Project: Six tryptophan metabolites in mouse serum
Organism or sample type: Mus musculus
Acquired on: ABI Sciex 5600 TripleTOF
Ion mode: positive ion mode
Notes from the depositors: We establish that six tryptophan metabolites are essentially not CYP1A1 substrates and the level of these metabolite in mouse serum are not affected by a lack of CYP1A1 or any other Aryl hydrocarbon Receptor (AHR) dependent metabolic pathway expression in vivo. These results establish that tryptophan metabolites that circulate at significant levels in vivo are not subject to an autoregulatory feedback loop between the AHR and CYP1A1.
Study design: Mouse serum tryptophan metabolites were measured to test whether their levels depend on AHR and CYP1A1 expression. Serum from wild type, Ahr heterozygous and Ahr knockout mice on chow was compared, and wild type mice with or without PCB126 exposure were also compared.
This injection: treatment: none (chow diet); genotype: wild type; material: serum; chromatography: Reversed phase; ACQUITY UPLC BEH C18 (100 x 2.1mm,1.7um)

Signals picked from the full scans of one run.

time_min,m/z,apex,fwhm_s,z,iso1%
2.38,85.0279,8.9e1,34,-,-
2.42,466.1063,8.5e2,16,1,26
2.42,130.9659,5.5e2,78,-,-
2.42,335.1256,3.5e2,31,1,21
2.42,142.9372,2.0e2,18,-,-
2.42,129.0527,1.9e2,13,-,-
2.42,400.1267,1.7e2,10,-,-
2.42,318.0730,1.5e2,23,-,-
2.42,177.9449,1.5e2,10,-,-
2.42,156.9641,1.4e2,13,-,-
2.42,139.9634,1.2e2,13,-,-
2.42,282.9955,9.5e1,31,-,-
2.46,62.8661,1.2e2,34,-,-
2.46,285.2795,1.1e2,16,-,-
2.46,182.9608,9.4e1,31,-,-
2.46,99.9687,9.2e1,13,-,-
2.46,63.9957,8.3e1,13,-,-
2.46,139.1122,7.8e1,13,-,-
2.46,98.9614,6.6e1,31,-,-
2.46,198.0957,5.7e1,21,-,-
2.51,289.1502,1.3e2,10,-,-
2.51,257.1462,8.9e1,28,-,-
2.55,75.0259,7.1e2,10,-,-
2.55,161.0624,4.6e2,8,-,-
2.55,182.0787,1.5e2,13,-,-
2.55,160.0965,1.2e2,13,-,-
2.55,498.0923,7.3e1,26,-,-
2.55,164.0744,4.0e1,10,-,-
2.55,56.9649,3.4e1,26,-,-
2.59,262.0131,6.7e2,10,-,-
2.59,204.9794,5.0e2,16,-,-
2.59,263.0202,4.6e2,10,-,-
2.59,149.0191,4.1e2,16,-,-
2.59,339.1545,3.7e2,31,-,-
2.59,360.9886,3.7e2,10,-,-
2.59,127.0369,3.0e2,16,-,-
2.59,234.0177,2.9e2,10,-,-
2.59,345.0180,2.2e2,16,-,-
2.59,338.0285,1.9e2,10,-,-
2.59,203.9712,1.8e2,16,-,-
2.59,256.9408,1.7e2,13,-,-
2.59,59.0489,1.4e2,26,-,-
2.59,349.9927,1.4e2,10,-,-
2.59,164.9197,1.4e2,34,-,-
2.59,155.0026,1.3e2,10,-,-
2.59,145.0493,1.3e2,18,-,-
2.59,296.1603,1.2e2,28,-,-
2.59,413.2634,1.1e2,28,-,-
2.59,240.9691,1.1e2,13,-,-
2.59,175.9762,8.8e1,13,-,-
2.59,339.0364,8.0e1,10,-,-
2.59,176.9836,7.8e1,28,-,-
2.59,157.9655,7.5e1,23,-,-
2.59,247.9971,7.4e1,10,-,-
2.59,206.9803,7.1e1,10,-,-
2.59,152.9871,5.6e1,10,-,-
2.59,177.0900,5.5e1,21,-,-
2.59,278.1493,5.4e1,21,-,-
2.59,56.9421,5.3e1,36,-,-
2.59,230.1402,5.3e1,13,-,-
2.59,331.9505,4.9e1,18,-,-
2.59,56.1553,3.8e1,28,-,-
2.64,189.0081,1.4e2,13,-,-
2.64,155.0804,8.7e1,16,-,-
2.64,104.1065,5.3e1,23,-,-
2.64,130.0854,5.2e1,16,-,-
2.64,392.1340,4.9e1,16,-,-
2.64,197.9599,4.7e1,21,-,-
2.64,123.0436,4.5e1,26,-,-
2.64,241.2515,3.8e1,18,-,-
2.64,324.0124,3.6e1,16,-,-
2.68,132.0105,5.3e1,10,-,-
2.68,114.0904,4.1e1,13,-,-
2.72,329.0455,1.9e2,21,-,-
2.72,427.0122,1.5e2,16,-,-
2.72,383.1180,1.5e2,28,-,-
2.72,161.0953,1.3e2,21,-,-
2.72,487.1289,1.2e2,8,-,-
2.72,427.0950,1.2e2,28,-,-
2.72,313.1428,1.1e2,21,-,-
2.72,348.0736,9.7e1,13,-,-
2.72,291.9505,9.4e1,28,-,-
2.72,206.1008,9.3e1,21,-,-
2.72,128.9505,9.2e1,21,-,-
2.72,656.1560,8.7e1,16,-,-
2.72,162.1120,8.3e1,28,-,-
2.72,159.9644,8.0e1,21,-,-
2.72,310.1110,8.0e1,26,-,-
2.72,157.0846,7.7e1,18,-,-
2.72,363.0801,7.4e1,23,-,-
2.72,136.0135,6.1e1,16,-,-
2.72,167.9169,5.7e1,10,-,-
2.72,132.0761,5.4e1,16,-,-
2.72,160.9657,4.5e1,18,-,-
2.76,189.1021,3.6e2,13,-,-
2.76,97.9682,3.4e2,57,-,-
2.76,577.1366,1.1e2,21,-,-
2.76,195.9113,1.0e2,28,-,-
2.76,236.9409,9.3e1,21,-,-
2.76,371.6049,9.2e1,31,-,-
2.76,257.2458,7.7e1,23,-,-
2.76,392.2884,7.5e1,18,-,-
2.76,355.0717,7.1e1,13,-,-
2.76,147.1140,5.7e1,23,-,-
2.76,369.3487,4.1e1,13,-,-
2.76,56.0494,3.2e1,10,-,-
2.81,323.0380,1.3e2,16,-,-
2.81,674.1492,1.1e2,10,-,-
2.81,591.1375,1.0e2,13,-,-
2.81,210.9244,1.0e2,28,-,-
2.81,239.0887,7.3e1,13,-,-
2.81,84.9588,7.1e1,36,-,-
2.81,262.8897,4.2e1,21,-,-
2.85,113.1066,1.8e2,88,-,-
2.85,332.0720,1.2e2,23,-,-
2.85,169.0354,1.1e2,8,-,-
2.89,652.1695,1.4e3,10,1,24
2.89,313.0832,1.1e3,16,2,27
2.89,308.0859,9.1e2,26,-,-
2.89,613.1577,8.7e2,13,-,-
2.89,194.1176,7.3e2,10,-,-
2.89,484.1174,6.3e2,16,-,-
2.89,144.0652,3.8e2,8,-,-
2.89,471.1032,3.3e2,13,-,-
2.89,204.1226,3.0e2,16,-,-
2.89,401.6131,2.7e2,8,-,-
2.89,348.0403,2.4e2,13,-,-
2.89,491.0889,2.2e2,13,-,-
2.89,566.1207,1.7e2,16,-,-
2.89,308.5843,1.3e2,26,-,-
2.89,635.1380,1.2e2,18,-,-
2.89,341.0930,8.0e1,34,-,-
2.89,60.0441,5.3e1,39,-,-
2.94,160.0757,7.3e2,10,-,-
2.94,381.0837,6.3e2,16,-,-
2.94,321.0805,3.6e2,10,-,-
2.94,323.0697,3.5e2,8,-,-
2.94,115.0386,2.8e2,8,-,-
2.94,191.0815,1.7e2,18,-,-
2.94,301.1383,1.2e2,18,-,-
2.98,173.0780,1.0e3,16,-,-
2.98,499.1148,5.7e2,10,-,-
2.98,218.1374,3.1e2,8,-,-
2.98,141.0544,2.2e2,16,-,-
2.98,86.0956,1.5e2,10,-,-
2.98,215.1375,1.4e2,16,-,-
2.98,442.0929,1.2e2,18,-,-
3.02,367.1493,9.5e2,10,-,-
3.02,136.0741,4.2e2,18,-,-
3.02,427.0979,1.4e2,36,-,-
3.07,212.0888,3.3e2,10,-,-
3.07,136.0611,2.0e2,26,-,-
3.07,550.1242,1.3e2,18,-,-
3.11,355.0980,4.9e2,13,-,-
3.11,199.1067,2.1e2,21,-,-
3.15,121.0646,3.7e2,26,-,-
3.20,112.9552,4.6e2,67,-,-
3.20,193.9213,4.0e2,10,-,-
3.20,208.9432,2.4e2,21,-,-
3.20,171.0642,1.6e2,16,-,-
3.20,72.9369,1.1e2,85,-,-
3.24,229.0678,3.4e2,10,-,-
3.24,497.0996,2.9e2,16,-,-
3.28,275.1611,8.2e1,21,-,-
3.33,205.0157,1.4e3,10,-,-
3.33,127.0726,1.3e3,10,-,-
3.33,53.0133,8.1e2,10,-,-
3.33,382.0806,4.7e2,10,-,-
3.33,199.0286,2.0e2,13,-,-
3.33,164.9201,1.7e2,10,-,-
3.33,116.0722,1.1e2,18,-,-
3.33,341.0907,8.7e1,16,-,-
3.37,283.1294,4.7e2,18,-,-
3.37,183.0633,1.2e2,13,-,-
3.37,332.0947,9.3e1,18,-,-
3.37,161.0955,9.0e1,31,-,-
3.37,134.0818,8.8e1,21,-,-
3.37,204.0557,6.8e1,18,-,-
3.37,187.0717,6.1e1,21,-,-
3.41,185.0805,1.3e3,18,-,-
3.41,200.0356,3.0e2,8,-,-
3.41,149.0234,9.8e1,16,-,-
3.41,130.0499,7.5e1,18,-,-
3.46,374.1441,2.7e2,10,-,-
3.46,356.0747,2.1e2,8,-,-
3.46,204.1219,1.1e2,28,-,-
3.50,155.0699,7.5e2,13,-,-
3.50,137.0594,6.6e2,18,-,-
3.50,102.0911,2.6e2,10,-,-
3.54,279.0912,1.0e2,26,-,-
3.58,141.0904,2.2e2,10,-,-
3.58,122.0959,1.5e2,16,-,-
3.58,371.1009,1.4e2,10,-,-
3.58,156.9661,1.4e2,8,-,-
3.58,163.0751,1.3e2,28,-,-
3.58,353.9693,1.3e2,16,-,-
3.58,185.1139,8.9e1,44,-,-
3.58,84.9588,6.9e1,10,-,-
3.63,173.0799,4.4e2,18,-,-
3.63,181.0865,1.3e2,28,-,-
